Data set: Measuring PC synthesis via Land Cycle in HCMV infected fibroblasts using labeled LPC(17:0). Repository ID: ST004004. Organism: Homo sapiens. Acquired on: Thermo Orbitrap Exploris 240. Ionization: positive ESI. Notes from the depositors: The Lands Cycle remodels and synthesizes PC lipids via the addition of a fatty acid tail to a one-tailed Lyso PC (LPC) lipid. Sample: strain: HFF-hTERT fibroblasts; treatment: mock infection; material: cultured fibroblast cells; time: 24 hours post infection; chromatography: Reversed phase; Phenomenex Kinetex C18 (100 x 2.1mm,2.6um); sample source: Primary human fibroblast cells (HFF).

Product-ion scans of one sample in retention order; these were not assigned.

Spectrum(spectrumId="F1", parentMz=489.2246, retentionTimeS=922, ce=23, masses=[102.8826, 138.1212, 140.0748, 208.0170, 253.8786, 377.1868, 418.9948, 433.2516, 469.1365, 489.2250], heights=[1, 1, 1, 1, 1, 1, 1, 2, 1, 100])

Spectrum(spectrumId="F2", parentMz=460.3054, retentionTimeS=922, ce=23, masses=[103.8854, 115.0786, 144.9093, 175.8036, 229.9025, 408.4776], heights=[74, 77, 75, 77, 100, 93])

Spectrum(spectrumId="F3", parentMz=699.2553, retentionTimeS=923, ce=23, masses=[102.1278, 283.1587, 295.1035, 352.9708, 425.3655, 481.4188, 509.4568, 537.4894, 538.4907, 601.5168], heights=[100, 12, 20, 13, 14, 17, 25, 24, 21, 19])

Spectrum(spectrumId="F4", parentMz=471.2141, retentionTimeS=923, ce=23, masses=[60.9540, 76.8836, 104.9511, 113.8712, 118.0021, 245.7555, 345.1675, 405.3220, 471.2141], heights=[3, 2, 2, 3, 3, 3, 3, 7, 100])

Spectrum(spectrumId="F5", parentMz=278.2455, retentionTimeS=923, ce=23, masses=[66.0163, 66.0684, 149.0235, 162.0571, 278.2456], heights=[13, 14, 33, 15, 100])

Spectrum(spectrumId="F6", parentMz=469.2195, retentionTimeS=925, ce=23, masses=[70.0157, 93.8667, 202.0887, 213.9373, 303.7528, 323.1360, 355.8610, 357.3853, 469.2196], heights=[3, 3, 5, 3, 3, 3, 3, 2, 100])

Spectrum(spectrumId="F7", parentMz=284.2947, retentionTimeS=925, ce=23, masses=[284.2946], heights=[100])

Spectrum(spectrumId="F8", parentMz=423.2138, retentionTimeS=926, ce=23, masses=[54.0648, 67.9800, 89.0595, 114.9536, 210.8085, 423.2139], heights=[1, 1, 1, 1, 1, 100])

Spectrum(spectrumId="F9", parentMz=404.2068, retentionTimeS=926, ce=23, masses=[57.0434, 72.9047, 86.0329, 103.9763, 183.9447, 196.9643, 267.0627, 380.9493, 383.1311, 404.2104], heights=[63, 71, 64, 72, 62, 65, 65, 60, 67, 100])

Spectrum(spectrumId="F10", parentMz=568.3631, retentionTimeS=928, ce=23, masses=[65.9982, 152.9212, 202.0888, 226.2677, 284.6929, 483.2725], heights=[21, 29, 42, 31, 32, 100])

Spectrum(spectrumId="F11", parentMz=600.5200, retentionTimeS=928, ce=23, masses=[133.0857, 204.2497, 398.0652, 438.1067], heights=[100, 72, 72, 65])

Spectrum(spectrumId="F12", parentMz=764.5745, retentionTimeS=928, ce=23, masses=[102.1276, 607.3876, 663.4524], heights=[100, 13, 19])

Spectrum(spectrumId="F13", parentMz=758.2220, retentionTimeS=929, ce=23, masses=[149.0450, 221.0842, 239.0958, 281.0508, 299.0616, 355.0700, 359.0283, 415.0370, 429.0886, 503.1072], heights=[11, 16, 14, 36, 100, 42, 34, 36, 47, 48])

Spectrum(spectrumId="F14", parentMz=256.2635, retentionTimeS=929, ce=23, masses=[256.1859, 256.2632], heights=[1, 100])

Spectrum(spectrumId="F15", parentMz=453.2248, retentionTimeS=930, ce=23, masses=[57.0699, 78.0946, 81.0699, 95.0854, 105.8621, 115.0876, 127.1114, 155.1432, 183.1743, 453.2246], heights=[7, 3, 10, 4, 3, 4, 4, 5, 4, 100])

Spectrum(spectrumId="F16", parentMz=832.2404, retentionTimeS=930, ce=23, masses=[221.0848, 239.0956, 274.3197, 281.0519, 299.0611, 355.0701, 359.0298, 415.0367, 429.0899, 503.1107], heights=[9, 15, 6, 11, 28, 100, 11, 13, 17, 6])

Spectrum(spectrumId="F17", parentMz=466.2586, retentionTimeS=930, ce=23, masses=[51.9677, 62.0029, 115.0829, 177.1531, 326.6725, 351.9970, 381.1677], heights=[56, 57, 49, 51, 52, 56, 100])

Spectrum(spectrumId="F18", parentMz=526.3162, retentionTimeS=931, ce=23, masses=[55.9803, 60.0450, 71.1049, 227.9635, 327.2014, 441.2240, 475.9820], heights=[11, 12, 12, 12, 24, 100, 12])

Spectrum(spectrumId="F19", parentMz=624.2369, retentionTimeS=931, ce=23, masses=[103.9196, 115.0601, 214.0792, 239.0944, 295.1025, 305.1850, 379.7968, 392.3574, 454.3736], heights=[50, 52, 54, 100, 74, 49, 50, 54, 50])

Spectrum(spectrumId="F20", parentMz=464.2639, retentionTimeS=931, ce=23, masses=[50.9573, 53.9924, 55.8928, 60.0723], heights=[100, 84, 94, 93])

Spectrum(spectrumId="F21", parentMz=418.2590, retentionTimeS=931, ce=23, masses=[109.9280, 134.8576, 141.1522, 178.1323, 210.0843, 241.8934, 250.7868], heights=[100, 93, 89, 92, 97, 79, 87])

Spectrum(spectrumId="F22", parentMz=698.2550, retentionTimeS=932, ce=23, masses=[83.0598, 102.1277, 145.0283, 221.0847, 239.0946, 295.1028, 369.1226, 397.3327, 509.4554, 537.4882], heights=[20, 100, 22, 43, 48, 54, 49, 29, 47, 35])

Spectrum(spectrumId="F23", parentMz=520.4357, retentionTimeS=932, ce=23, masses=[89.0275, 193.2211, 294.7446, 370.7148], heights=[93, 93, 100, 99])

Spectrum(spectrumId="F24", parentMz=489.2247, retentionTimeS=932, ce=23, masses=[61.9893, 65.0786, 162.9215, 267.2227, 377.1873, 409.3273, 409.3593, 418.9971, 433.2515, 489.2249], heights=[1, 1, 1, 1, 2, 1, 1, 1, 1, 100])

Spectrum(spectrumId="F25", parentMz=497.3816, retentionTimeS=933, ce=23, masses=[71.1050, 80.9480, 89.0597, 100.0321, 133.0859, 441.2243, 481.3719], heights=[36, 39, 75, 40, 47, 59, 100])

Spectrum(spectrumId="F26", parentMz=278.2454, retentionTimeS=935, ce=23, masses=[50.0511, 83.9150, 149.0235, 155.0566, 278.2458], heights=[15, 13, 38, 15, 100])

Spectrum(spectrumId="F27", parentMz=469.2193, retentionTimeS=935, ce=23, masses=[53.0174, 151.9902, 166.0046, 274.7216, 316.8644, 349.0002, 373.1999, 461.0343, 469.2195], heights=[3, 3, 3, 3, 3, 3, 3, 3, 100])

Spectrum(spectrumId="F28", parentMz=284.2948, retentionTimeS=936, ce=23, masses=[284.2946], heights=[100])

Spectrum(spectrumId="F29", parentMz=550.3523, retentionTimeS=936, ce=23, masses=[108.0717, 199.8671, 280.0959, 292.1466, 324.1191, 415.6747, 456.0501, 469.0299, 503.8070], heights=[74, 83, 80, 85, 84, 94, 100, 78, 85])

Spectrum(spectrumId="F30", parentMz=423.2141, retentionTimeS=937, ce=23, masses=[89.0597, 91.0592, 180.2286, 272.1521, 289.8481, 423.2139], heights=[2, 1, 1, 1, 1, 100])

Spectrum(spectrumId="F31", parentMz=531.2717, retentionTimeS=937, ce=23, masses=[104.1023, 202.0656, 203.0710, 204.8262, 209.1131, 412.8044, 475.4021, 489.4170, 502.7688, 531.2718], heights=[4, 6, 4, 4, 4, 4, 4, 5, 4, 100])

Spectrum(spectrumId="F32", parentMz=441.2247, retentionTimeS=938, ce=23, masses=[441.1908, 441.2245, 441.2972], heights=[5, 100, 8])

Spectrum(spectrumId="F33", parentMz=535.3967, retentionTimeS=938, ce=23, masses=[92.8673, 106.0815, 222.1197, 248.1626, 281.0514, 299.0613, 369.3006, 391.2842, 503.1061, 535.3966], heights=[1, 1, 1, 1, 1, 2, 1, 1, 2, 100])

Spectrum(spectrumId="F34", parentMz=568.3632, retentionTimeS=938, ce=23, masses=[74.9399, 102.8764, 124.9906, 183.0673, 348.0643, 385.9240, 483.2723], heights=[46, 46, 49, 48, 44, 63, 100])

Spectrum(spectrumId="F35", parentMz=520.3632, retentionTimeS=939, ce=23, masses=[59.0639, 121.9857, 244.1996, 260.2902, 329.3142], heights=[90, 80, 89, 100, 95])

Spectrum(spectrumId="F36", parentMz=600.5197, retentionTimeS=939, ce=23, masses=[99.4489, 120.4868, 152.3990, 174.4733, 218.3810, 339.0992, 381.6746, 510.8444], heights=[85, 95, 90, 100, 93, 95, 92, 92])

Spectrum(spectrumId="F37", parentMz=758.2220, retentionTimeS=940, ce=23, masses=[149.0451, 221.0851, 239.0950, 281.0510, 299.0616, 355.0695, 359.0285, 415.0370, 429.0881, 503.1069], heights=[12, 13, 23, 37, 100, 41, 39, 43, 59, 52])

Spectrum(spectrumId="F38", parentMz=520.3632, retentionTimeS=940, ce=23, masses=[73.7697, 116.4921, 151.1295, 283.9044, 464.6553], heights=[89, 90, 88, 85, 100])

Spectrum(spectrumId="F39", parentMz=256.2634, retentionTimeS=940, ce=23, masses=[256.2633], heights=[100])

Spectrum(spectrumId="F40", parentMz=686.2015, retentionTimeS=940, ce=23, masses=[221.0843, 239.0949, 355.0697, 356.0708, 357.0672, 359.0283, 361.0262, 429.0887, 430.0889, 431.0866], heights=[10, 10, 37, 15, 24, 22, 24, 45, 33, 100])

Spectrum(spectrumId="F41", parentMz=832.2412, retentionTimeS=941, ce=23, masses=[221.0850, 239.0951, 254.2559, 281.0518, 299.0627, 355.0702, 415.0350, 429.0896, 503.1065, 630.3419], heights=[12, 14, 7, 16, 23, 100, 13, 9, 9, 7])

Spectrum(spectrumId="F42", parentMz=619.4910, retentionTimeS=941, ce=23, masses=[169.1829, 174.8536, 184.0766, 263.7527, 619.4897], heights=[1, 1, 1, 1, 100])

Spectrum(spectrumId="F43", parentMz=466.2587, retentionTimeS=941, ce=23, masses=[51.0242, 82.0621, 130.8572, 152.9814, 306.9216, 317.1986, 381.1688], heights=[95, 89, 74, 81, 81, 100, 96])

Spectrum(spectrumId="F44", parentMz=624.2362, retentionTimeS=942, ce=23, masses=[95.0586, 180.1604, 202.0654, 221.0846, 280.2758, 376.3002, 425.5175], heights=[58, 64, 100, 81, 66, 59, 66])

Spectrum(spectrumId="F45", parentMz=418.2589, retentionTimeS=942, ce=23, masses=[56.9496, 80.0568, 85.8640, 106.0633, 157.9176, 173.0251, 418.2603], heights=[75, 76, 85, 77, 70, 76, 100])

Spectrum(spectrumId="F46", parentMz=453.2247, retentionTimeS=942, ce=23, masses=[57.0699, 71.0854, 81.0699, 85.1013, 120.8729, 155.1432, 254.2468, 356.1119, 403.3326, 453.2243], heights=[7, 5, 7, 4, 4, 7, 4, 3, 3, 100])

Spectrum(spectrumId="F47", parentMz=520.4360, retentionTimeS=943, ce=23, masses=[55.9063, 58.9496, 59.8980, 91.8769, 249.1511, 257.7522, 280.7685, 295.0714, 299.0619, 416.3869], heights=[66, 64, 62, 64, 77, 77, 63, 70, 100, 71])

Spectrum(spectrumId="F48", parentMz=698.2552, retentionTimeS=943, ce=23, masses=[74.0787, 83.8681, 102.1276, 221.0851, 239.0950, 295.1037, 369.1225, 425.3635, 509.4548, 663.7098], heights=[17, 17, 100, 22, 52, 23, 41, 25, 39, 20])

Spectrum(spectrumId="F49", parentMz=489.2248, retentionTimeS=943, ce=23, masses=[138.9075, 377.1888, 418.9943, 433.2516, 489.2250], heights=[1, 2, 1, 2, 100])

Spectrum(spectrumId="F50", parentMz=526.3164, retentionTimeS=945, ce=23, masses=[67.0508, 89.0335, 107.9669, 233.2240, 327.2016, 353.9059, 441.2242], heights=[14, 14, 18, 15, 30, 15, 100])

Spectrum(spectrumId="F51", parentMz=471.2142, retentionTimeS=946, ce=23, masses=[94.0130, 116.9447, 219.0247, 237.1333, 270.8777, 405.3203, 442.6892, 471.2140], heights=[2, 3, 3, 5, 3, 3, 3, 100])

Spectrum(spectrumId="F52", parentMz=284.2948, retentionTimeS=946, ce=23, masses=[284.2946], heights=[100])

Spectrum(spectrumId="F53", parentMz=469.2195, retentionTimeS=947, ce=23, masses=[103.8695, 103.9268, 123.1423, 242.2896, 321.3222, 469.2195], heights=[2, 3, 3, 3, 3, 100])

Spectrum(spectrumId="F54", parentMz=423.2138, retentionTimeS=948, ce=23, masses=[70.9671, 89.0596, 121.1015, 133.0858, 148.0123, 168.8702, 277.2355, 367.0750, 380.0901, 423.2140], heights=[1, 1, 1, 1, 1, 1, 1, 1, 1, 100])

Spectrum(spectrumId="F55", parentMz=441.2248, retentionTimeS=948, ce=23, masses=[441.2244, 441.2910], heights=[100, 8])

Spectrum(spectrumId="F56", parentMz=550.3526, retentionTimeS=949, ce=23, masses=[84.9978, 156.9712, 205.0091, 240.7790, 387.7667, 432.3125, 480.4564, 487.7642, 487.8141], heights=[98, 88, 85, 84, 89, 84, 100, 94, 90])

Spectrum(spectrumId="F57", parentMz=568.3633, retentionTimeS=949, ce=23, masses=[84.0923, 162.0057, 260.9639, 333.3945, 423.9846, 483.2726, 514.8264, 531.9005, 532.7797, 543.1504], heights=[24, 25, 24, 24, 27, 100, 24, 24, 25, 26])

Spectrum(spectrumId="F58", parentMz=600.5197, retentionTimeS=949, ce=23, masses=[81.9135, 106.8692, 286.7075, 391.3800, 414.0159, 415.2532, 487.8620, 575.6734, 581.0443], heights=[89, 77, 100, 78, 93, 90, 88, 96, 96])

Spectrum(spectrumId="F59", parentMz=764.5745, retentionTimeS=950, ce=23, masses=[102.1276, 116.0077, 333.3629, 475.7656, 607.3920, 663.4555], heights=[100, 4, 4, 4, 9, 19])

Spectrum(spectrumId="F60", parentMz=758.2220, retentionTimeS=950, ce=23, masses=[221.0847, 239.0950, 281.0510, 299.0616, 341.0183, 355.0699, 359.0288, 415.0366, 429.0886, 503.1072], heights=[14, 17, 40, 100, 13, 36, 41, 43, 59, 48])

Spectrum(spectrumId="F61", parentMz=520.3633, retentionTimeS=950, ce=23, masses=[70.0978, 82.9856, 91.1172, 137.9922, 165.8554, 289.7626, 335.6961, 440.8716], heights=[84, 85, 88, 89, 97, 100, 100, 90])

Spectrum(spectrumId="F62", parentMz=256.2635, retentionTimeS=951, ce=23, masses=[256.1856, 256.2634], heights=[1, 100])

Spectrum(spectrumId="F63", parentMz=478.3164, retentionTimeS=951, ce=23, masses=[67.3708, 71.2542, 88.8090, 97.1502, 103.9288, 110.3641, 110.5610, 172.4303, 269.6384, 270.2391], heights=[75, 75, 78, 74, 73, 72, 63, 100, 78, 77])

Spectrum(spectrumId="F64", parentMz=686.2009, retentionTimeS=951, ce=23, masses=[355.0699, 356.0704, 357.0682, 359.0285, 360.0293, 361.0272, 429.0888, 430.0888, 431.0867, 686.2043], heights=[35, 22, 42, 29, 13, 25, 52, 26, 100, 14])

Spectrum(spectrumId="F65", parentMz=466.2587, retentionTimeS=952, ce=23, masses=[102.0684, 107.9668, 126.9170, 381.1684, 413.7268], heights=[55, 92, 49, 100, 54])

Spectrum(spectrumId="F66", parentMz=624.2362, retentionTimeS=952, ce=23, masses=[122.9866, 194.7936, 320.8309, 424.6564, 557.6250], heights=[93, 84, 100, 94, 86])

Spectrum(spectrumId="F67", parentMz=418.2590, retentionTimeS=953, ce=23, masses=[50.8981, 71.8962, 84.9388, 114.0742, 192.8591, 199.2392], heights=[94, 95, 98, 100, 97, 98])

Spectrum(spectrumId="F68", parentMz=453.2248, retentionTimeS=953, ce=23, masses=[71.0856, 81.0699, 95.0855, 109.1014, 155.1428, 183.1743, 211.2049, 366.9957, 438.8076, 453.2245], heights=[7, 6, 5, 5, 5, 6, 4, 4, 4, 100])

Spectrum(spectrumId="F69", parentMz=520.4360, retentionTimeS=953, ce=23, masses=[72.0751, 82.4464, 88.1778, 106.6635, 113.2355, 130.6507, 206.6117, 256.6252, 336.9725], heights=[96, 94, 97, 100, 86, 98, 97, 87, 95])

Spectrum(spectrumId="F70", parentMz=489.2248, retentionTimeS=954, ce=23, masses=[171.7938, 225.9929, 237.2186, 249.1890, 276.8860, 328.3872, 433.2508, 441.3166, 471.9606, 489.2249], heights=[1, 1, 1, 1, 1, 1, 1, 1, 1, 100])

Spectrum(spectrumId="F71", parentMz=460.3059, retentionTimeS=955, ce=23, masses=[118.9264, 134.0647, 220.0687], heights=[100, 92, 91])

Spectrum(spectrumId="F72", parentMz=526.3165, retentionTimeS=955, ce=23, masses=[107.9668, 202.0887, 267.2014, 327.2020, 362.8202, 430.2770, 441.2246], heights=[22, 29, 16, 30, 19, 18, 100])

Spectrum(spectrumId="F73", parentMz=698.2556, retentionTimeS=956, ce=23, masses=[102.1277, 239.0950, 295.1033, 299.0637, 369.1227, 397.3300, 481.4252, 509.4564, 537.4886, 575.7055], heights=[100, 33, 50, 23, 37, 28, 21, 32, 29, 20])

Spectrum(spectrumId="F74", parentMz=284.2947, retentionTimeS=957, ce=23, masses=[284.2947], heights=[100])

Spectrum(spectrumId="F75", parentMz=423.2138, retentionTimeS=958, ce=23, masses=[103.1068, 141.0014, 157.9475, 228.9697, 402.2371, 423.2139], heights=[1, 1, 1, 1, 1, 100])

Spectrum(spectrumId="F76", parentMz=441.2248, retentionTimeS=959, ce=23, masses=[441.1906, 441.2243, 441.2971], heights=[5, 100, 7])

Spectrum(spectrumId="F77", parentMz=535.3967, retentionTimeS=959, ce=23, masses=[74.1076, 214.9849, 215.0940, 281.0514, 299.0620, 399.1766, 408.4465, 415.0339, 453.3266, 535.3964], heights=[1, 1, 1, 2, 2, 1, 1, 1, 1, 100])

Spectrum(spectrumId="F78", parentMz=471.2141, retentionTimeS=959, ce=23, masses=[64.0713, 95.0098, 106.1287, 195.9085, 471.2143], heights=[2, 2, 2, 2, 100])

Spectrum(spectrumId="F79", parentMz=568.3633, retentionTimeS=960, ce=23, masses=[64.0126, 84.9993, 116.1383, 257.9914, 362.9261, 433.1974, 483.2718, 502.7010, 526.2595, 530.8872], heights=[23, 22, 22, 23, 25, 22, 100, 22, 22, 22])

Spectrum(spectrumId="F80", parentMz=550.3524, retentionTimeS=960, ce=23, masses=[68.0918, 502.1465, 505.1611], heights=[100, 91, 85])

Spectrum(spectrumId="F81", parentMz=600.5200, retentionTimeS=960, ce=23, masses=[92.7616, 146.5804, 193.2950, 221.9881, 256.8332, 390.2948], heights=[91, 79, 95, 99, 100, 88])

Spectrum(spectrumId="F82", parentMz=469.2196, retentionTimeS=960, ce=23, masses=[50.9681, 101.9869, 229.8331, 323.6689, 358.1980, 443.8877, 469.2193], heights=[3, 3, 3, 3, 3, 3, 100])

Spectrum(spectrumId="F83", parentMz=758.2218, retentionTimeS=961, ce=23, masses=[221.0847, 225.0435, 239.0945, 281.0508, 299.0618, 355.0706, 359.0287, 415.0365, 429.0883, 503.1072], heights=[17, 13, 20, 40, 100, 42, 39, 42, 62, 60])

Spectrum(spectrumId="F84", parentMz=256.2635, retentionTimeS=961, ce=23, masses=[256.1851, 256.2632], heights=[1, 100])

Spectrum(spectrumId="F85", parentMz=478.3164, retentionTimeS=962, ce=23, masses=[74.3463, 77.4717, 135.0009, 158.0955, 238.5252], heights=[73, 81, 100, 90, 78])

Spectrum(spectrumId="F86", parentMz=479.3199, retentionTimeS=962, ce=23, masses=[96.9098, 152.9470, 172.0807, 213.8255, 235.8910, 421.1627], heights=[58, 59, 63, 52, 58, 100])

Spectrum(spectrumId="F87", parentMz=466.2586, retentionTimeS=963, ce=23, masses=[136.0027, 153.1118, 165.8991, 171.2022, 183.8854, 218.7920, 381.1672], heights=[48, 47, 50, 44, 51, 57, 100])

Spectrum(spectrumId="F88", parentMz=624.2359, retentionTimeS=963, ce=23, masses=[93.0966, 102.0774, 104.0884, 239.0950, 271.7202, 295.1039, 486.8973], heights=[77, 84, 65, 81, 89, 100, 77])

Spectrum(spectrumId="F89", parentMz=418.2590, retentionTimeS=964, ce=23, masses=[83.8932, 146.9656, 244.9719, 255.1976, 274.0446, 323.9089, 341.3256], heights=[100, 87, 96, 90, 91, 93, 82])

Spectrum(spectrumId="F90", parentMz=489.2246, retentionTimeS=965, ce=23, masses=[322.1924, 370.1236, 377.1884, 433.2483, 489.2244], heights=[1, 1, 2, 1, 100])

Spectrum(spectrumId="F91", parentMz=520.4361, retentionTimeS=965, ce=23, masses=[58.0028, 89.0276, 264.9765, 324.3614, 351.3104, 360.0276, 398.1579, 425.8182, 442.0329, 515.0292], heights=[88, 88, 95, 96, 96, 88, 93, 93, 100, 89])

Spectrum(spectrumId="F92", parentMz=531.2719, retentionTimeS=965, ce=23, masses=[93.9584, 122.8771, 150.9892, 172.0846, 232.7775, 321.2011, 332.0114, 370.0858, 478.9598, 531.2721], heights=[4, 3, 3, 4, 3, 3, 3, 3, 3, 100])

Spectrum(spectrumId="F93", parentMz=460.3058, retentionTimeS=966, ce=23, masses=[117.9550, 168.9240, 219.0530, 363.8320], heights=[100, 96, 100, 98])

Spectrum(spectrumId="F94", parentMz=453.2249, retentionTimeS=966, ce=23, masses=[57.0699, 71.0855, 81.0697, 95.0855, 112.0291, 127.1116, 133.0856, 155.1428, 183.1748, 453.2249], heights=[4, 3, 4, 3, 3, 4, 3, 6, 4, 100])

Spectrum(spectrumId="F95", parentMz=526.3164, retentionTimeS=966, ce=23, masses=[107.9668, 135.1156, 283.8435, 327.2011, 441.2237, 443.0660, 504.7565], heights=[15, 10, 9, 16, 100, 10, 9])

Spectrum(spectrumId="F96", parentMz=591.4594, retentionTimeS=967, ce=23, masses=[376.3303, 591.4587], heights=[1, 100])

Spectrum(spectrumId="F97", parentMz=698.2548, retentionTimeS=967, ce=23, masses=[102.1275, 221.0849, 239.0950, 295.1037, 306.0323, 369.1222, 397.3307, 425.3651, 509.4540, 537.4858], heights=[100, 41, 19, 36, 17, 38, 29, 19, 35, 46])

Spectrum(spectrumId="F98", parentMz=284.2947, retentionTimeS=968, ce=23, masses=[284.2946], heights=[100])

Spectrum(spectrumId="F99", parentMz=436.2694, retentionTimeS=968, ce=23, masses=[88.0060, 132.8292, 138.0958, 279.7058, 397.1133, 428.2666], heights=[92, 85, 83, 98, 100, 91])

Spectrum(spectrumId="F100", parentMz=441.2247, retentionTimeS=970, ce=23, masses=[436.3432, 441.2246], heights=[1, 100])

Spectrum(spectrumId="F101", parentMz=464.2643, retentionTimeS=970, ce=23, masses=[126.9253, 151.9576, 176.0091, 376.3665], heights=[100, 94, 90, 85])

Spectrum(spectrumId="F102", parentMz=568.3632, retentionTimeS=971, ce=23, masses=[108.8910, 130.0585, 157.8700, 423.4914, 427.9865, 483.2722], heights=[24, 24, 28, 24, 28, 100])

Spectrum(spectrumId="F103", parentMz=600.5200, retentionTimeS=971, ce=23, masses=[107.0151, 188.2033, 305.3134, 318.2973, 326.7432, 360.1457, 415.2560, 524.3953, 569.7000, 580.0199], heights=[74, 74, 79, 70, 73, 79, 100, 72, 72, 84])

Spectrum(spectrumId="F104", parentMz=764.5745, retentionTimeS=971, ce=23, masses=[102.1277, 130.9855, 131.0689, 526.1208, 600.9706, 607.3892, 663.4542], heights=[100, 5, 5, 5, 5, 13, 22])

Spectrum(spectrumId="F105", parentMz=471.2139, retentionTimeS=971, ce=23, masses=[176.0267, 202.0654, 219.2131, 237.1353, 241.1342, 355.2050, 471.2143], heights=[2, 4, 3, 2, 2, 2, 100])

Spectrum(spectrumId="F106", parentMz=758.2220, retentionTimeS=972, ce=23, masses=[149.0450, 221.0846, 239.0951, 281.0511, 299.0615, 355.0702, 359.0282, 415.0368, 429.0885, 503.1074], heights=[12, 14, 24, 39, 100, 31, 43, 40, 73, 64])

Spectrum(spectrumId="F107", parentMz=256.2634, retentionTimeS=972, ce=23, masses=[256.1859, 256.2632], heights=[1, 100])

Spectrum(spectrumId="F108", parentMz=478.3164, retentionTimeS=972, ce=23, masses=[63.0755, 95.0052, 178.8555, 249.0336, 307.0333, 448.9053, 450.5425], heights=[70, 73, 79, 79, 100, 78, 73])

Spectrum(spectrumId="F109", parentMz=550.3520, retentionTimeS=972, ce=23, masses=[82.0712, 107.9995, 146.1742, 147.8576, 166.1276, 225.0270, 407.1976], heights=[91, 79, 72, 81, 95, 85, 100])

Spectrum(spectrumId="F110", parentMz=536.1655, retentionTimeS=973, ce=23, masses=[63.9880, 109.8828, 119.1389, 143.1830, 281.0536, 299.0616, 326.2181, 341.4043, 391.7349, 415.0370], heights=[24, 25, 23, 25, 25, 100, 25, 31, 23, 35])

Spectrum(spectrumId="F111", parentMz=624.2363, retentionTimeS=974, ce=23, masses=[74.8610, 101.2375, 213.4930, 295.1035, 403.5576, 448.2897], heights=[96, 84, 91, 92, 100, 86])

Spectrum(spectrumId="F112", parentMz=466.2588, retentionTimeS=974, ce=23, masses=[55.9590, 78.9585, 125.9998, 243.9931, 247.3074, 349.8250, 381.1665], heights=[39, 44, 51, 52, 57, 38, 100])

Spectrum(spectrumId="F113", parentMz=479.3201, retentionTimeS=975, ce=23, masses=[55.4634, 56.2403, 77.8927, 98.4695, 208.0040, 219.4444, 326.6007, 435.7482], heights=[89, 89, 81, 82, 80, 100, 78, 84])

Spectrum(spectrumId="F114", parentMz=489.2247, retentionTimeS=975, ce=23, masses=[60.0407, 127.1237, 186.0890, 224.2208, 227.2441, 237.8637, 377.1888, 418.9935, 433.2498, 489.2247], heights=[1, 1, 1, 1, 1, 1, 1, 1, 2, 100])

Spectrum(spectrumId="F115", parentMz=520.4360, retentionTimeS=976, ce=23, masses=[108.9840, 177.8630, 274.8430, 397.3860, 453.4794], heights=[92, 82, 83, 100, 84])

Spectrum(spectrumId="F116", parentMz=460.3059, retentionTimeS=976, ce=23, masses=[113.9659, 239.2391, 351.7865, 444.9730, 460.3072], heights=[54, 46, 44, 53, 100])

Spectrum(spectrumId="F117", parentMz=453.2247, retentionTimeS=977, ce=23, masses=[57.0699, 71.0854, 81.0699, 95.0855, 104.8835, 155.1428, 237.1575, 282.6914, 366.8254, 453.2241], heights=[5, 4, 9, 6, 3, 7, 4, 4, 3, 100])

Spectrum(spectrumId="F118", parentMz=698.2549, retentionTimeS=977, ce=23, masses=[102.1277, 221.0848, 225.0428, 239.0948, 295.1031, 326.2645, 369.1224, 509.4566, 537.4844, 636.8497], heights=[100, 20, 22, 45, 44, 19, 25, 32, 31, 21])
